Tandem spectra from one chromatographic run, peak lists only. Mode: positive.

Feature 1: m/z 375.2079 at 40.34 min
-----
m=263.0841 i=3
m=289.2421 i=2
m=312.0070 i=2
m=316.8279 i=2
m=319.1316 i=100
m=320.0951 i=17
m=357.3083 i=14
m=358.2330 i=4
m=359.2410 i=2
m=373.2208 i=3
-----

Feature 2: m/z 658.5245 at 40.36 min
-----
m=138.0997 i=6
m=363.3524 i=4
m=475.4889 i=60
m=476.5262 i=3
m=546.4772 i=100
m=547.4891 i=4
m=630.6658 i=8
m=640.7281 i=2
m=641.5623 i=5
m=643.6968 i=2
-----

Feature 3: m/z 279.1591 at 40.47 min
-----
m=111.0817 i=6
m=148.9810 i=41
m=167.1607 i=8
m=179.0690 i=6
m=205.1179 i=100
m=205.9544 i=5
m=219.2623 i=9
m=221.1440 i=10
m=243.2550 i=5
m=261.2313 i=35
-----

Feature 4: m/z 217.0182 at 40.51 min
-----
m=111.1005 i=18
m=155.0305 i=100
m=157.0866 i=79
m=171.1034 i=5
m=173.0163 i=44
m=174.0416 i=12
m=175.1051 i=10
m=189.0275 i=9
m=199.1334 i=73
m=200.0442 i=5
-----

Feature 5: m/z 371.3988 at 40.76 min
-----
m=116.9678 i=24
m=128.9532 i=4
m=129.0555 i=3
m=195.0359 i=100
m=196.0388 i=4
m=268.9497 i=8
m=301.3286 i=3
m=311.0005 i=3
m=329.0027 i=3
m=371.4034 i=11
-----

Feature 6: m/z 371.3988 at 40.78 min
-----
m=128.9616 i=18
m=147.0422 i=13
m=194.8864 i=19
m=259.1170 i=52
m=283.3108 i=10
m=294.9906 i=12
m=329.0106 i=40
m=353.1752 i=34
m=355.1336 i=100
m=356.2610 i=25
-----

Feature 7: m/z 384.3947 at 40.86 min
-----
m=91.0372 i=8
m=143.0012 i=6
m=271.2150 i=7
m=310.2443 i=58
m=311.2919 i=8
m=323.3259 i=73
m=324.3391 i=10
m=342.2660 i=7
m=366.3673 i=100
m=367.3812 i=14
-----

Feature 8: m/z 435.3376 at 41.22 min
-----
m=127.0237 i=32
m=128.0749 i=27
m=141.0813 i=32
m=142.1021 i=29
m=276.0932 i=33
m=277.1195 i=37
m=290.0826 i=26
m=322.9532 i=34
m=377.3944 i=26
m=417.3517 i=100
-----

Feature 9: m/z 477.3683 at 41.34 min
-----
m=392.2880 i=9
m=401.3692 i=8
m=416.7085 i=9
m=419.4877 i=8
m=432.3569 i=11
m=441.4512 i=11
m=458.9094 i=11
m=459.5598 i=100
m=460.4385 i=39
m=461.4474 i=7
-----

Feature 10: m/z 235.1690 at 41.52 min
-----
m=120.9577 i=8
m=123.1400 i=9
m=151.0623 i=23
m=163.1592 i=15
m=179.0770 i=41
m=189.1470 i=13
m=191.1316 i=9
m=193.1087 i=100
m=217.1908 i=60
m=218.2634 i=16
-----

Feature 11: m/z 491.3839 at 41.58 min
-----
m=270.3013 i=9
m=430.4295 i=9
m=431.4724 i=15
m=432.4063 i=7
m=449.4738 i=5
m=473.5797 i=100
m=474.5474 i=10
m=482.3865 i=7
m=483.0478 i=11
m=491.3806 i=80
-----

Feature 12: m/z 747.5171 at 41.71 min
-----
m=95.0019 i=2
m=113.1050 i=3
m=120.1198 i=2
m=179.9635 i=2
m=184.0732 i=100
m=185.0769 i=12
m=237.8384 i=2
m=316.3797 i=2
m=463.2159 i=6
m=498.0075 i=2
-----

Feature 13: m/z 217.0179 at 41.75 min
-----
m=114.9503 i=5
m=129.0092 i=10
m=130.0003 i=4
m=133.0532 i=5
m=155.1168 i=66
m=157.0562 i=54
m=158.1093 i=5
m=173.0035 i=100
m=175.1563 i=19
m=199.0976 i=88
-----

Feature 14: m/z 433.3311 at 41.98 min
-----
m=85.0408 i=39
m=99.0005 i=20
m=127.0213 i=75
m=141.0092 i=81
m=148.9822 i=7
m=275.0634 i=88
m=287.9310 i=4
m=289.0681 i=100
m=293.1049 i=32
m=307.1463 i=38
-----

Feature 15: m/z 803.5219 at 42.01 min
-----
m=155.0098 i=11
m=184.0732 i=82
m=269.2238 i=7
m=283.2424 i=6
m=293.2252 i=13
m=311.2366 i=23
m=339.2895 i=100
m=385.2741 i=21
m=408.3568 i=5
m=656.5525 i=5
-----

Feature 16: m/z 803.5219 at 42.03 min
-----
m=293.2372 i=16
m=311.3378 i=16
m=339.2994 i=100
m=385.2609 i=64
m=465.4059 i=13
m=475.5298 i=9
m=604.6485 i=10
m=649.6956 i=9
m=760.5805 i=9
m=785.6924 i=70
-----

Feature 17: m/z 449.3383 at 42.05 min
-----
m=291.2233 i=5
m=329.3598 i=15
m=349.7429 i=4
m=373.1104 i=4
m=389.3428 i=7
m=390.4204 i=5
m=431.3682 i=62
m=432.2982 i=14
m=433.2153 i=7
m=449.3442 i=100
-----

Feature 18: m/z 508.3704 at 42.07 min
-----
m=314.3048 i=100
m=314.9174 i=3
m=450.5014 i=2
m=451.3216 i=1
m=462.4848 i=2
m=490.4502 i=14
m=491.3217 i=9
-----

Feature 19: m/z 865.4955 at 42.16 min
-----
m=463.2863 i=35
m=464.3680 i=2
m=481.3856 i=1
m=509.2679 i=100
m=510.3135 i=9
m=527.3281 i=3
m=805.6754 i=1
m=847.0779 i=1
m=847.7175 i=8
m=848.5510 i=1
-----

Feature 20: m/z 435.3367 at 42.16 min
-----
m=98.9838 i=100
m=109.1013 i=24
m=149.0232 i=98
m=150.0266 i=68
m=151.0278 i=35
m=210.9508 i=22
m=287.7731 i=10
m=355.4320 i=10
m=377.3771 i=25
m=393.4053 i=17
-----

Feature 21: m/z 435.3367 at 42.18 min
-----
m=85.0856 i=55
m=127.0006 i=78
m=128.1062 i=42
m=141.0129 i=64
m=142.1362 i=53
m=276.1549 i=100
m=277.2152 i=65
m=289.1516 i=37
m=290.1982 i=79
m=291.2643 i=76
-----

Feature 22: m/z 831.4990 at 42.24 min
-----
m=264.9349 i=3
m=282.9410 i=100
m=415.4109 i=1
m=549.4957 i=28
m=571.4546 i=31
m=589.5545 i=5
m=646.5856 i=2
m=770.7619 i=1
m=813.5305 i=4
m=822.9225 i=2
-----

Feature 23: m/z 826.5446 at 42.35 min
-----
m=120.9669 i=8
m=167.9806 i=14
m=184.0733 i=100
m=185.9884 i=6
m=222.0134 i=16
m=322.2477 i=6
m=409.3515 i=7
m=497.6740 i=6
m=521.7064 i=6
m=600.9716 i=6
-----

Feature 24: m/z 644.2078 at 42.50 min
-----
m=224.9693 i=10
m=356.9986 i=13
m=373.0605 i=22
m=447.1978 i=13
m=559.3797 i=15
m=579.2366 i=12
m=595.1785 i=100
m=625.6788 i=13
m=627.5235 i=43
m=635.6130 i=13
-----

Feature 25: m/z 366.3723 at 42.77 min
-----
m=284.2894 i=100
m=285.2870 i=30
m=305.3750 i=4
m=307.1548 i=6
m=309.1741 i=7
m=348.3760 i=16
m=349.3334 i=8
-----

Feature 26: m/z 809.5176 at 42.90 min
-----
m=105.0503 i=4
m=168.0723 i=5
m=184.0734 i=100
m=185.0768 i=9
m=224.2186 i=5
m=453.6804 i=5
m=547.2921 i=4
m=626.5316 i=5
m=645.0927 i=4
m=718.2258 i=5
-----

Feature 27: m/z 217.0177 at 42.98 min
-----
m=111.0134 i=18
m=155.1039 i=81
m=157.0680 i=95
m=158.1066 i=10
m=173.1156 i=66
m=175.0367 i=16
m=176.0183 i=7
m=189.1360 i=7
m=199.1131 i=100
m=200.0921 i=13
-----

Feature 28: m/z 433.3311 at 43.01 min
-----
m=85.0582 i=37
m=99.0633 i=14
m=127.0339 i=59
m=141.0499 i=73
m=148.9392 i=14
m=275.0482 i=98
m=289.0818 i=100
m=293.1545 i=24
m=307.1800 i=27
m=320.8828 i=4
-----

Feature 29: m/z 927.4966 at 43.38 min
-----
m=286.9417 i=100
m=373.2906 i=2
m=509.3391 i=2
m=663.6014 i=12
m=664.6492 i=2
m=667.6480 i=3
m=671.2648 i=5
m=842.5856 i=9
m=909.6510 i=3
m=927.5007 i=46
-----

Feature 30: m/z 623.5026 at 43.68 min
-----
m=221.1088 i=10
m=313.3535 i=38
m=314.2639 i=9
m=367.3210 i=17
m=511.3601 i=12
m=567.3315 i=100
m=568.4572 i=11
m=605.4711 i=30
m=606.6623 i=14
m=623.4941 i=61
-----

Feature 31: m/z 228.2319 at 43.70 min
-----
m=128.0729 i=16
m=153.9925 i=19
m=168.1586 i=26
m=171.1987 i=27
m=175.2038 i=26
m=182.1673 i=16
m=192.2404 i=33
m=193.2268 i=21
m=210.1055 i=77
m=211.2334 i=100
-----

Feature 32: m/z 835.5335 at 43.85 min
-----
m=355.0776 i=28
m=356.0076 i=25
m=357.0761 i=21
m=479.0856 i=24
m=624.5622 i=22
m=650.5903 i=20
m=748.5730 i=100
m=776.6052 i=39
m=817.3105 i=44
m=835.5255 i=53
-----

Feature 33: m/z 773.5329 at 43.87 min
-----
m=184.0509 i=55
m=337.2607 i=74
m=339.3678 i=55
m=384.2523 i=22
m=601.6409 i=28
m=713.9961 i=52
m=714.6512 i=100
m=715.5161 i=76
m=755.5573 i=61
m=756.6320 i=38
-----

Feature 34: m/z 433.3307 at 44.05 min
-----
m=85.0546 i=22
m=99.0606 i=11
m=127.0347 i=41
m=141.0526 i=49
m=148.9545 i=27
m=275.0595 i=100
m=289.1045 i=93
m=293.1507 i=13
m=307.1817 i=14
m=320.9128 i=5
-----

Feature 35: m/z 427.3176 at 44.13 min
-----
m=129.0408 i=17
m=185.0663 i=22
m=203.0147 i=12
m=259.2419 i=10
m=269.1566 i=100
m=287.2846 i=29
m=315.3058 i=36
m=367.3514 i=12
m=371.3979 i=11
m=409.4256 i=52
-----

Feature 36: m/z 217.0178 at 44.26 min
-----
m=114.9558 i=8
m=130.1095 i=8
m=155.0331 i=100
m=157.0953 i=52
m=158.0159 i=6
m=173.0120 i=89
m=175.1324 i=21
m=176.0878 i=5
m=189.2207 i=5
m=199.1175 i=92
-----

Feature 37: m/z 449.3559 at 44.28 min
-----
m=85.0500 i=31
m=141.0675 i=57
m=142.0605 i=45
m=289.2737 i=20
m=290.1757 i=38
m=291.2312 i=48
m=307.1466 i=23
m=308.2254 i=95
m=309.1947 i=100
m=431.4179 i=65
-----

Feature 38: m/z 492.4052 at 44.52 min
-----
m=433.5314 i=1
m=447.2802 i=14
m=448.3649 i=100
m=475.4423 i=11
m=476.4549 i=1
-----

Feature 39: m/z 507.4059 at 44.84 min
-----
m=224.9989 i=6
m=253.0603 i=5
m=447.3928 i=6
m=448.5400 i=6
m=449.6969 i=7
m=461.5154 i=5
m=471.4644 i=12
m=489.5184 i=100
m=490.4362 i=6
m=498.9931 i=5
-----

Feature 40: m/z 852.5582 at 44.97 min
-----
m=183.9788 i=100
m=406.4976 i=41
m=469.2792 i=13
m=653.6677 i=26
m=667.6133 i=8
m=765.6072 i=55
m=793.6095 i=18
m=809.4814 i=12
m=818.6962 i=9
m=834.7134 i=80
-----

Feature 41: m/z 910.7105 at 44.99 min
-----
m=282.9855 i=26
m=285.2596 i=18
m=626.6193 i=9
m=628.7556 i=7
m=647.8318 i=8
m=648.6345 i=49
m=649.6710 i=53
m=650.7084 i=100
m=826.6418 i=8
m=892.8148 i=20
-----

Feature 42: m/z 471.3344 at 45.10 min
-----
m=171.0056 i=2
m=172.0090 i=1
m=189.0156 i=1
m=329.1719 i=9
m=330.1753 i=21
m=331.1790 i=8
m=471.3345 i=100
-----

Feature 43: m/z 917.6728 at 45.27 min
-----
m=469.3908 i=59
m=470.4155 i=100
m=471.4173 i=61
-----

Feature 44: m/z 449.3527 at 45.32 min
-----
m=85.0515 i=42
m=99.0649 i=26
m=141.0679 i=100
m=142.0783 i=92
m=143.0796 i=21
m=289.2173 i=41
m=290.2047 i=88
m=291.1639 i=86
m=308.2093 i=54
m=309.2229 i=67
-----

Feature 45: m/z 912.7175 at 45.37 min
-----
m=286.9815 i=51
m=652.5707 i=73
m=653.6672 i=36
m=665.6639 i=62
m=825.6907 i=71
m=827.6273 i=62
m=854.6980 i=100
m=868.6725 i=36
m=894.9094 i=94
m=895.6137 i=94
-----

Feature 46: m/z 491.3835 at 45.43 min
-----
m=403.3953 i=6
m=431.2973 i=9
m=433.4829 i=7
m=435.3828 i=10
m=445.7227 i=7
m=446.4136 i=4
m=455.5289 i=15
m=473.4483 i=100
m=474.4445 i=19
m=483.0180 i=6
-----

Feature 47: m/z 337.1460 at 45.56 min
-----
m=97.0938 i=77
m=109.0768 i=48
m=111.1191 i=45
m=121.0798 i=31
m=245.2734 i=89
m=279.1784 i=100
m=291.3569 i=35
m=295.2448 i=61
m=301.3032 i=100
m=320.2622 i=68
-----

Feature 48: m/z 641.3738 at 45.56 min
-----
m=120.0880 i=6
m=141.9803 i=6
m=146.9815 i=100
m=156.9005 i=6
m=290.2023 i=7
m=302.9721 i=6
m=486.2926 i=6
m=490.2038 i=6
m=495.4411 i=46
m=517.4212 i=53
-----

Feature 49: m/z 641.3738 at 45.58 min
-----
m=146.8867 i=5
m=397.4087 i=4
m=413.0786 i=2
m=451.4530 i=3
m=469.3153 i=2
m=495.4843 i=16
m=517.5444 i=100
m=598.7291 i=2
m=623.5966 i=17
m=624.5936 i=15
-----

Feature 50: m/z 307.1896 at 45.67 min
-----
m=70.9954 i=8
m=85.0353 i=20
m=99.0208 i=9
m=141.0179 i=21
m=148.9390 i=100
m=166.9706 i=31
m=265.1306 i=1
m=287.9060 i=1
m=289.1058 i=20
-----

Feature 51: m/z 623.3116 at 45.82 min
-----
m=151.1379 i=2
m=249.2805 i=4
m=267.2451 i=63
m=322.0476 i=35
m=563.4161 i=3
m=567.4122 i=7
m=603.7675 i=3
m=604.8805 i=6
m=605.7683 i=33
m=606.3749 i=100
-----

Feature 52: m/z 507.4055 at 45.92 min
-----
m=225.1448 i=7
m=387.3859 i=5
m=405.4247 i=4
m=409.3874 i=21
m=429.2122 i=4
m=448.4407 i=11
m=463.4386 i=4
m=471.5646 i=16
m=489.5323 i=100
m=490.4980 i=8
-----

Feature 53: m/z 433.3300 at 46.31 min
-----
m=85.1026 i=26
m=127.0490 i=45
m=141.0858 i=60
m=148.9598 i=47
m=275.0583 i=100
m=289.1192 i=87
m=293.2356 i=18
m=307.2314 i=17
m=320.9575 i=29
m=415.3939 i=30
-----

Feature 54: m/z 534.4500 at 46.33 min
-----
m=447.5110 i=12
m=471.7714 i=7
m=478.5513 i=10
m=479.3993 i=7
m=489.6777 i=8
m=498.5385 i=12
m=516.5188 i=100
m=517.6027 i=30
m=518.8302 i=7
m=525.6927 i=18
-----

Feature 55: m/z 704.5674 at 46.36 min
-----
m=104.1070 i=1
m=124.9996 i=2
m=184.0733 i=100
m=185.0768 i=30
m=186.0776 i=22
m=187.0811 i=3
-----

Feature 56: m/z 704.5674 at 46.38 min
-----
m=183.9677 i=100
m=184.9375 i=36
m=186.0027 i=28
m=187.1277 i=4
m=644.8117 i=3
m=646.6340 i=1
m=669.4999 i=2
m=685.9138 i=2
m=686.6357 i=18
m=687.6808 i=2
-----

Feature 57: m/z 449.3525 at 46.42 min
-----
m=85.0653 i=27
m=99.0356 i=21
m=141.0626 i=68
m=142.0475 i=60
m=143.0326 i=16
m=289.1857 i=40
m=290.1426 i=96
m=291.1261 i=100
m=308.1750 i=18
m=309.1663 i=20
-----

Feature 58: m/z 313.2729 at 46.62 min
-----
m=81.0944 i=8
m=83.0665 i=8
m=94.9950 i=10
m=97.1289 i=4
m=109.0048 i=8
m=123.0359 i=7
m=137.1072 i=4
m=239.1927 i=25
m=257.2235 i=32
m=313.2758 i=100
-----

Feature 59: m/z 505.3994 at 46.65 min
-----
m=149.0501 i=5
m=221.0951 i=10
m=317.2258 i=5
m=377.4333 i=9
m=442.5080 i=8
m=445.6638 i=12
m=479.5344 i=8
m=487.5407 i=100
m=488.3840 i=15
m=497.4409 i=10
-----

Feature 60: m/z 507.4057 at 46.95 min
-----
m=253.0846 i=8
m=391.3122 i=6
m=445.7624 i=7
m=447.5244 i=7
m=448.4336 i=10
m=461.2162 i=10
m=462.4536 i=32
m=471.5486 i=13
m=489.5008 i=100
m=490.5090 i=14
-----

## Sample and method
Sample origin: Homo sapiens
Acquired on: LTQ Orbitrap Velos
Study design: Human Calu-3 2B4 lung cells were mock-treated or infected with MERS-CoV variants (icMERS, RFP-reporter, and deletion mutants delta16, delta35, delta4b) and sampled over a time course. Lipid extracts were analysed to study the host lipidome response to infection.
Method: lipidomics, positive mode
Material: Calu-3 2B4 cells
Time: 0 hours
Treatment: MERS-CoV delta4b mutant infection
Project: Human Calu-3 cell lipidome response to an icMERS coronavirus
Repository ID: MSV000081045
